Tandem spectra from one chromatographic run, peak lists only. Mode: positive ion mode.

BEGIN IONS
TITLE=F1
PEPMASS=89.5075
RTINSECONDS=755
87.0041 999
86.0067 154
84.0040 13
77.9974 14
77.0017 11
END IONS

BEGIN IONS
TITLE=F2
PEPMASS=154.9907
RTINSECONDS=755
154.9892 47
149.9609 130
148.9750 62
143.9689 58
142.9608 58
141.9613 73
136.0455 82
132.9788 64
131.9748 999
126.9609 79
117.8971 42
116.9720 51
115.9587 49
113.9639 442
111.9578 53
109.9568 265
108.9564 49
100.9441 64
90.9446 57
85.9452 113
84.9381 44
83.9490 53
END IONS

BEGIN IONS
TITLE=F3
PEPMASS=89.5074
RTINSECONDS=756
87.0816 24
87.0562 23
87.0043 999
86.9670 19
86.0060 290
77.9990 70
77.0029 14
76.9333 19
74.9993 13
END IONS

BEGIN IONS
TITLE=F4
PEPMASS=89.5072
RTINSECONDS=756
87.0975 24
87.0385 12
87.0042 999
86.0063 164
81.9373 11
80.9372 13
77.9993 47
END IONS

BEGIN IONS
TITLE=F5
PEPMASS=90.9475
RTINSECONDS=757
90.9482 559
89.0021 176
88.0045 599
87.0050 999
84.9997 172
78.9999 167
74.9362 132
END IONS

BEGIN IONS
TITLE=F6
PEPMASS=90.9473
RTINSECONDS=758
90.9465 269
89.1172 46
88.0233 83
88.0051 272
87.0582 74
87.0035 999
77.9997 117
END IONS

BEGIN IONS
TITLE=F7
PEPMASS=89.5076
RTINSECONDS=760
87.0876 39
87.0042 999
86.0071 99
END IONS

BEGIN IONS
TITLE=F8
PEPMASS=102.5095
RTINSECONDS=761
99.0110 238
98.0301 138
97.0276 738
88.0242 999
79.0177 296
END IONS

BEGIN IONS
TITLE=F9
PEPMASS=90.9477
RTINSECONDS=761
90.9469 964
88.0203 447
88.0028 588
87.0035 999
79.0177 635
END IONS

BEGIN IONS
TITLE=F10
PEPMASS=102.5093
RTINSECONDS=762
100.0064 92
99.0103 140
97.0275 429
88.1151 102
88.0238 999
74.9365 64
END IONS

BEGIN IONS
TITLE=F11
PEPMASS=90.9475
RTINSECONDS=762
90.9497 100
88.0039 495
87.0033 999
82.0148 126
78.9277 130
END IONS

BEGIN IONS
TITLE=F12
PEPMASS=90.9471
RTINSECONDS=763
90.9473 186
88.5038 140
88.1697 125
88.0027 113
87.5049 999
87.0044 169
78.4995 87
END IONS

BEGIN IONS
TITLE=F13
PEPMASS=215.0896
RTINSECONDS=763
215.0911 999
209.8929 57
209.0976 31
205.9379 47
204.8924 59
203.8793 53
201.1184 133
188.9278 68
185.9181 65
167.9508 80
156.9725 68
155.9795 98
151.9356 47
149.9394 168
149.9055 57
133.8907 35
131.9274 51
113.9648 76
END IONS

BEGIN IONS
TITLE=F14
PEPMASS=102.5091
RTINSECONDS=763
99.0078 249
97.0279 492
97.0052 152
90.9977 246
88.0623 100
88.0231 999
END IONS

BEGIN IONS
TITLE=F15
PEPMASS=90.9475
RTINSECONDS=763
90.9471 563
88.0224 405
88.0024 185
87.0049 999
78.9979 211
END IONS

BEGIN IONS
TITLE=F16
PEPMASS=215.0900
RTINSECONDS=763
215.0876 999
207.9388 73
204.9252 157
201.8726 84
186.9364 92
172.9546 92
167.9517 49
160.0770 84
158.9216 35
150.9753 46
149.9403 165
149.0951 76
133.9288 192
133.0063 114
132.9306 65
131.9317 51
131.0483 103
108.9564 76
108.9126 68
97.9717 130
90.9058 154
END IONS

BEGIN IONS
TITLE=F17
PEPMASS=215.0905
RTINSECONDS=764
215.0908 999
194.9457 49
190.9852 54
181.9955 69
164.9791 34
149.9417 123
142.9665 54
141.0037 54
132.9036 40
131.9291 129
110.9087 40
END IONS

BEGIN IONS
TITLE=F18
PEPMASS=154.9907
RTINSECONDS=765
154.9914 108
148.9814 216
135.9451 91
131.9762 528
131.9483 81
130.9664 156
128.9747 106
120.9825 78
116.9755 103
113.9636 999
113.9437 154
109.9665 108
108.9585 136
104.9566 78
102.9494 98
97.0652 98
91.9393 88
90.9454 113
84.9606 138
84.9341 81
78.9479 96
76.9317 70
END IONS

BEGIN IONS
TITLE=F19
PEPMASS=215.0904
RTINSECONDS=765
215.0883 999
208.9700 98
203.9465 127
190.9700 69
188.9333 106
183.9137 79
177.9816 98
172.9540 82
169.9307 87
154.1291 77
153.9525 61
150.9763 71
149.9848 82
149.9387 209
133.9241 79
132.9562 61
131.9326 85
90.9495 63
END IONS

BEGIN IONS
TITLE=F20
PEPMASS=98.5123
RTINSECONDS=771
97.0091 60
96.0094 999
95.8868 21
95.0117 113
90.9474 54
88.9688 18
88.9500 25
88.0056 15
87.9792 21
87.0044 752
86.9652 13
86.0062 73
77.9985 64
END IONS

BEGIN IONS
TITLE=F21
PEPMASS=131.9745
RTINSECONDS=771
131.9750 999
125.9605 164
121.9690 129
121.9279 59
116.9685 53
113.9609 425
112.9680 114
107.9435 82
106.0165 126
100.9441 64
98.9540 97
96.0096 94
90.9472 296
89.9600 123
88.0769 64
END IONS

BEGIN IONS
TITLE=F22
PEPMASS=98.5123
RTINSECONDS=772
97.0104 49
96.0097 999
95.9814 14
95.9650 18
95.9499 16
95.0116 93
93.0031 13
90.9449 45
87.0044 725
86.0076 55
78.0000 37
77.0040 18
END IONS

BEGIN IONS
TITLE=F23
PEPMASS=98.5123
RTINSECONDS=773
97.0071 17
96.0097 999
95.0112 113
90.9489 52
88.9526 40
87.1175 19
87.0712 13
87.0305 21
87.0044 796
86.9630 13
86.0069 100
84.9490 11
81.9425 17
77.9991 11
74.9371 11
END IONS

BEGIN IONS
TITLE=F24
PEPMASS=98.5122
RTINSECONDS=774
97.0086 30
96.0742 24
96.0097 999
95.1212 18
95.0129 134
90.9475 40
89.9001 10
88.9547 28
87.0041 659
86.0074 61
74.9522 14
END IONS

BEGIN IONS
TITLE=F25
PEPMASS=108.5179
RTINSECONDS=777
105.0171 353
104.9943 152
100.8777 68
99.9491 343
99.0125 118
97.9513 164
96.0101 999
95.0101 266
90.9483 71
87.0032 213
86.0070 646
77.9984 118
74.9364 68
END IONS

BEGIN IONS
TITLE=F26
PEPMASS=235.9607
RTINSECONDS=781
235.9603 477
231.8776 267
225.9540 261
225.0786 267
220.9425 280
214.9356 439
213.9223 999
207.0484 267
203.8794 541
201.9203 261
194.9863 280
186.9518 235
181.0402 280
179.0201 261
169.9334 827
167.9179 363
155.9741 318
155.0291 267
143.9776 255
136.9775 267
115.9669 216
90.9468 248
END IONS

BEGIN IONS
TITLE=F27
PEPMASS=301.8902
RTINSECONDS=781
298.8839 345
296.8886 345
287.8247 178
280.8717 442
279.8813 310
278.8719 397
276.9055 212
274.9018 171
253.8822 296
251.8852 487
249.8910 188
233.8747 212
226.8931 999
212.9480 198
208.8886 362
206.8826 230
197.8883 205
190.8717 240
180.8886 202
179.8815 188
155.9718 348
133.0853 167
END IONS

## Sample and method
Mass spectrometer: maXis
Sample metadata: run type: blank
Dataset: AMG 500 09202016
